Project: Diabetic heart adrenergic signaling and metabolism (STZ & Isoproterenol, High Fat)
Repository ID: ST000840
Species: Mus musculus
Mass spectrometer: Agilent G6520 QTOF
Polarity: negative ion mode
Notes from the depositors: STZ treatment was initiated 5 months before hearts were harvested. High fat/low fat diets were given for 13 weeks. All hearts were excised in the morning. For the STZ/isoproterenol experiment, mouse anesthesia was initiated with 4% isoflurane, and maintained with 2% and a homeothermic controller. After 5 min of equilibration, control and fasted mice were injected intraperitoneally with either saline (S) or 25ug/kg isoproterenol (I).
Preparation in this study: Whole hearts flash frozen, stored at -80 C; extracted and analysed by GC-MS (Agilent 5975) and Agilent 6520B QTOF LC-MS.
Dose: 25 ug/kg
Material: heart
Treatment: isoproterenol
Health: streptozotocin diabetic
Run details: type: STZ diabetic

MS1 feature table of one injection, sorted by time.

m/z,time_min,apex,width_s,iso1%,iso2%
310.780,14.30,8.8e2,9,-,-
342.809,14.30,8.7e2,46,-,-
248.960,14.30,8.7e2,31,-,-
160.051,14.32,1.5e3,8,-,-
212.862,14.32,8.8e2,24,-,-
270.831,14.32,8.7e2,6,-,-
470.234,14.34,1.3e3,41,-,-
138.932,14.35,4.7e3,123,-,-
156.905,14.35,1.3e3,22,-,-
529.266,14.35,9.5e2,32,-,-
503.252,14.35,8.7e2,8,-,-
292.813,14.37,1.1e3,19,-,-
443.111,14.39,1.0e3,62,-,-
487.079,14.40,4.3e3,10,22,-
525.038,14.40,3.2e3,9,-,-
523.056,14.40,1.8e3,10,30,-
489.254,14.40,1.2e3,40,-,-
509.061,14.42,1.1e3,10,-,-
116.955,14.44,1.6e3,74,-,-
577.987,14.44,1.5e3,10,23,-
437.055,14.44,1.0e3,41,-,-
358.783,14.49,1.0e3,41,-,-
145.051,14.50,1.1e3,9,-,-
292.817,14.52,8.8e2,4,-,-
204.901,14.54,2.7e3,90,-,-
276.840,14.54,1.7e3,32,-,-
405.143,14.54,9.0e2,17,-,-
274.037,14.55,8.8e2,37,-,-
253.036,14.57,1.4e3,10,-,-
156.901,14.57,1.1e3,9,-,-
180.942,14.57,1.0e3,12,-,-
207.058,14.59,1.4e3,7,-,-
381.073,14.60,1.0e3,15,-,-
461.257,14.62,1.1e3,42,-,-
60.988,14.65,1.7e3,65,-,-
141.007,14.65,1.3e3,51,-,-
156.905,14.69,1.0e3,9,-,-
248.959,14.69,8.8e2,40,-,-
407.262,14.70,1.2e3,35,-,-
198.943,14.70,8.5e2,55,-,-
210.989,14.72,1.3e3,13,-,-
260.867,14.75,1.2e3,35,-,-
232.908,14.77,1.1e3,32,-,-
289.097,14.88,1.1e3,9,-,-
196.904,14.88,9.2e2,16,-,-
156.903,14.90,9.9e2,25,-,-
256.223,14.92,9.7e2,76,-,-
245.073,14.95,4.1e3,11,20,-
399.012,14.95,1.8e3,11,-,-
447.255,14.95,8.8e2,23,-,-
383.038,14.95,8.2e2,11,-,-
134.886,14.97,1.3e3,40,-,-
215.022,14.97,9.5e2,24,-,-
258.907,15.03,1.0e3,51,-,-
196.016,15.03,9.4e2,12,-,-
603.935,15.07,1.2e3,426,-,-
261.003,15.08,1.2e3,7,-,-
276.975,15.10,2.0e3,11,-,-
503.250,15.12,8.4e2,27,-,-
463.252,15.13,8.6e2,27,-,-
345.072,15.15,1.2e3,35,-,-
145.049,15.15,8.8e2,16,-,-
325.012,15.17,1.0e3,36,-,-
180.940,15.18,9.9e2,33,-,-
215.021,15.18,8.7e2,30,-,-
294.804,15.20,8.8e2,22,-,-
122.959,15.23,1.6e3,80,-,-
333.102,15.27,1.0e3,13,-,-
249.024,15.30,9.1e2,19,-,-
134.885,15.35,1.7e3,150,-,-
116.952,15.37,9.9e2,6,-,-
311.082,15.38,1.1e3,8,-,-
145.053,15.38,9.1e2,9,-,-
271.090,15.40,1.1e3,10,-,-
467.015,15.42,2.0e3,11,-,-
482.988,15.43,2.7e3,11,12,12
449.271,15.43,8.5e2,16,-,-
283.249,15.45,1.7e3,248,-,-
116.957,15.45,1.2e3,11,-,-
388.107,15.48,1.2e3,20,-,-
488.262,15.48,1.0e3,12,-,-
425.056,15.50,9.6e2,15,-,-
194.897,15.51,9.2e2,7,-,-
345.069,15.60,1.8e3,15,-,-
472.229,15.60,1.2e3,51,-,-
274.039,15.61,1.3e3,84,-,-
515.260,15.61,1.2e3,35,-,-
388.114,15.61,9.0e2,13,-,-
983.961,15.63,1.9e3,424,-,-
487.261,15.65,2.4e3,246,-,-
461.249,15.65,1.3e3,8,-,-
365.996,15.65,1.3e3,32,-,-
503.251,15.65,1.1e3,29,-,-
249.021,15.65,9.9e2,10,-,-
244.047,15.65,8.4e2,7,-,-
182.047,15.66,3.4e3,20,-,-
403.960,15.66,1.0e3,21,-,-
112.042,15.66,8.7e2,13,-,-
96.962,15.68,2.2e3,20,-,-
488.256,15.68,1.1e3,18,-,-
